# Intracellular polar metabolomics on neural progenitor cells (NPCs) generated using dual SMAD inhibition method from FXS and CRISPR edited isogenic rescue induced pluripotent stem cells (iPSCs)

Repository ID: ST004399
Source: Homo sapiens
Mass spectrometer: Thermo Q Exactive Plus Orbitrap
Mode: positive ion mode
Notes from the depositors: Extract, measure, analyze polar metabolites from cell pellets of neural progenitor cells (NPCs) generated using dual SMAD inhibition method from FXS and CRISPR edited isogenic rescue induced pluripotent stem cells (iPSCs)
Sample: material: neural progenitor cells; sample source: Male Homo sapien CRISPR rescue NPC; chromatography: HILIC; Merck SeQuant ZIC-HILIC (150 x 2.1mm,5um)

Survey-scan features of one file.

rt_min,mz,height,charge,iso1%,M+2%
5.75,388.156,6.5e5,-,-,-
5.75,760.584,1.9e5,-,-,-
5.77,104.053,7.4e5,-,-,-
5.77,734.777,3.4e5,2,51,-
5.77,239.221,3.2e5,-,-,-
5.79,297.159,7.0e5,-,-,-
5.79,443.195,3.6e5,-,-,-
5.79,488.189,3.3e5,-,-,-
5.79,396.227,2.1e5,-,-,-
5.79,535.120,1.9e5,-,-,-
5.79,299.174,1.8e5,-,-,-
5.79,507.205,1.1e5,-,-,-
5.82,248.149,5.5e5,-,-,-
5.82,361.183,5.0e5,-,-,-
5.82,157.133,3.7e5,-,-,-
5.82,342.169,2.5e5,-,-,-
5.82,176.037,2.0e5,-,-,-
5.82,409.183,1.6e5,-,-,-
5.82,362.175,1.6e5,-,-,-
5.82,168.149,1.2e5,-,-,-
5.84,194.085,4.2e5,-,-,-
5.84,263.084,3.9e5,-,-,-
5.84,382.211,2.9e5,-,-,-
5.84,299.043,2.7e5,-,-,-
5.84,220.118,2.7e5,-,-,-
5.84,710.274,2.7e5,-,-,-
5.84,759.266,1.9e5,-,-,-
5.84,302.114,1.9e5,-,-,-
5.84,193.155,1.7e5,-,-,-
5.86,189.087,6.4e5,-,-,-
5.86,262.091,6.3e5,-,-,-
5.86,186.124,5.1e5,-,-,-
5.86,164.092,3.7e5,-,-,-
5.86,153.066,1.9e5,-,-,-
5.86,151.097,1.4e5,-,-,-
5.86,143.154,1.3e5,-,-,-
5.89,130.050,6.2e5,-,-,-
5.89,98.072,3.6e5,-,-,-
5.89,126.066,1.6e5,-,-,-
5.89,172.060,1.5e5,-,-,-
5.89,521.168,1.2e5,-,-,-
5.89,235.107,1.1e5,-,-,-
5.89,188.176,1.0e5,-,-,-
5.89,87.056,8.6e4,-,-,-
5.89,182.085,7.9e4,-,-,-
5.91,283.069,2.9e5,-,-,-
5.91,283.175,2.2e5,-,-,-
5.91,155.118,2.1e5,-,-,-
5.91,158.040,1.3e5,-,-,-
5.91,316.190,1.0e5,-,-,-
5.91,223.075,1.0e5,-,-,-
5.91,237.123,1.0e5,-,-,-
5.91,148.060,9.9e4,-,-,-
5.91,258.108,7.6e4,-,-,-
5.94,153.102,3.3e5,-,-,-
5.94,209.092,3.2e5,-,-,-
5.94,202.107,2.8e5,-,-,-
5.94,166.107,2.6e5,-,-,-
5.94,472.176,2.5e5,-,-,-
5.94,601.334,2.3e5,-,-,-
5.94,339.373,1.8e5,-,-,-
5.94,245.113,1.8e5,-,-,-
5.94,300.202,1.5e5,-,-,-
5.94,185.128,1.4e5,-,-,-
5.94,211.069,1.4e5,-,-,-
5.94,520.509,1.3e5,-,-,-
5.94,388.254,1.1e5,-,-,-
5.94,105.074,1.0e5,-,-,-
5.94,273.121,8.4e4,-,-,-
5.94,175.108,8.2e4,-,-,-
5.96,140.071,2.2e5,-,-,-
5.96,232.040,1.9e5,-,-,-
5.96,321.131,1.8e5,-,-,-
5.96,108.081,1.0e5,-,-,-
5.96,221.186,9.7e4,-,-,-
5.96,148.087,7.9e4,-,-,-
5.96,219.134,7.1e4,-,-,-
5.98,190.107,3.6e5,-,-,-
5.98,215.103,2.5e5,-,-,-
5.98,354.078,2.5e5,-,-,-
5.98,222.112,1.8e5,-,-,-
5.98,222.097,1.5e5,-,-,-
5.98,136.067,1.5e5,-,-,-
5.98,182.165,1.3e5,-,-,-
5.98,208.108,1.1e5,-,-,-
5.98,121.040,1.1e5,-,-,-
5.98,268.123,1.0e5,-,-,-
5.98,120.081,9.7e4,-,-,-
5.98,220.108,9.6e4,-,-,-
5.98,217.097,9.1e4,-,-,-
5.98,96.064,8.2e4,-,-,-
5.98,82.066,7.7e4,-,-,-
5.98,124.044,7.7e4,-,-,-
6.01,360.362,2.0e5,-,-,-
6.01,305.303,1.2e5,-,-,-
6.01,253.118,7.9e4,-,-,-
6.01,204.113,7.6e4,-,-,-
6.03,201.123,6.0e5,-,-,-
6.03,112.087,5.5e5,-,-,-
6.03,150.074,2.0e5,-,-,-
6.03,128.126,1.7e5,-,-,-
6.03,94.066,1.7e5,-,-,-
6.03,180.113,1.5e5,-,-,-
6.03,210.112,1.4e5,-,-,-
6.03,136.066,1.1e5,-,-,-
6.03,168.102,8.9e4,-,-,-
6.03,146.117,8.6e4,-,-,-
6.05,97.076,6.3e5,-,-,-
6.05,244.092,4.8e5,-,-,-
6.05,266.074,4.3e5,-,-,-
6.05,170.081,2.3e5,-,-,-
6.05,191.081,2.0e5,-,-,-
6.05,223.107,2.0e5,-,-,-
6.05,344.227,1.7e5,-,-,-
6.05,277.104,1.5e5,-,-,-
6.05,243.134,1.1e5,-,-,-
6.05,192.024,1.0e5,-,-,-
6.05,176.071,9.7e4,-,-,-
6.05,194.081,9.0e4,-,-,-
6.05,261.030,8.9e4,-,-,-
6.05,264.191,8.5e4,-,-,-
6.05,83.050,8.2e4,-,-,-
6.05,190.086,8.0e4,-,-,-
6.05,122.097,7.1e4,-,-,-
6.08,139.087,4.4e5,-,-,-
6.08,107.061,3.8e5,-,-,-
6.08,204.087,3.5e5,-,-,-
6.08,195.123,3.4e5,-,-,-
6.08,138.055,3.4e5,-,-,-
6.08,186.076,2.1e5,-,-,-
6.08,125.107,2.0e5,-,-,-
6.08,157.061,2.0e5,-,-,-
6.08,240.180,2.0e5,-,-,-
6.08,197.092,1.8e5,-,-,-
6.08,154.097,1.5e5,-,-,-
6.08,184.108,1.2e5,-,-,-
6.08,210.076,1.1e5,-,-,-
6.08,163.108,1.0e5,-,-,-
6.08,198.112,7.8e4,-,-,-
6.08,147.055,7.6e4,-,-,-
6.10,133.097,2.2e5,-,-,-
6.10,206.081,2.0e5,-,-,-
6.10,194.092,1.4e5,-,-,-
6.10,282.048,1.4e5,-,-,-
6.10,222.076,1.1e5,-,-,-
6.10,205.118,9.7e4,-,-,-
6.10,228.123,7.5e4,-,-,-
6.13,146.980,4.9e5,-,-,-
6.13,150.077,3.5e5,-,-,-
6.13,156.077,8.7e4,-,-,-
6.15,91.055,2.0e5,-,-,-
6.15,134.118,1.4e5,-,-,-
6.15,177.095,9.4e4,-,-,-
6.17,331.168,1.1e5,-,-,-
6.17,177.066,8.4e4,-,-,-
6.17,156.991,8.2e4,-,-,-
6.17,192.138,7.9e4,-,-,-
6.20,193.118,6.9e5,-,-,-
6.20,146.027,1.9e5,-,-,-
6.20,128.954,1.6e5,-,-,-
6.20,158.027,1.3e5,-,-,-
6.20,137.107,1.0e5,-,-,-
6.20,116.127,1.0e5,-,-,-
6.20,432.280,6.2e4,-,-,-
6.22,124.039,1.8e5,-,-,-
6.22,161.071,1.5e5,-,-,-
6.22,122.060,1.3e5,-,-,-
6.22,227.139,1.1e5,-,-,-
6.22,175.108,9.2e4,-,-,-
6.22,220.097,7.3e4,-,-,-
6.22,207.076,6.7e4,-,-,-
6.25,165.113,1.6e5,-,-,-
6.25,266.123,7.1e4,-,-,-
6.25,275.091,7.1e4,-,-,-
6.25,192.102,6.3e4,-,-,-
6.27,187.108,6.8e5,-,-,-
6.27,152.057,6.3e5,-,-,-
6.27,155.081,3.1e5,-,-,-
6.27,145.097,2.3e5,-,-,-
6.27,174.039,1.7e5,-,-,-
6.27,170.065,9.8e4,-,-,-
6.27,305.157,8.8e4,-,-,-
6.27,268.186,8.5e4,-,-,-
6.27,261.130,7.9e4,-,-,-
6.27,227.114,7.2e4,-,-,-
6.29,194.048,7.7e5,-,-,-
6.29,302.123,2.0e5,-,-,-
6.29,278.247,8.3e4,-,-,-
6.29,127.106,8.1e4,-,-,-
6.29,128.082,6.0e4,-,-,-
6.32,116.107,1.8e5,-,-,-
6.32,150.112,8.2e4,-,-,-
6.32,71.061,8.0e4,-,-,-
6.34,96.081,2.9e5,-,-,-
6.34,122.071,2.5e5,-,-,-
6.34,189.131,1.1e5,-,-,-
6.34,136.067,1.1e5,-,-,-
6.34,212.212,8.6e4,-,-,-
6.34,169.133,8.6e4,-,-,-
6.34,117.139,7.2e4,-,-,-
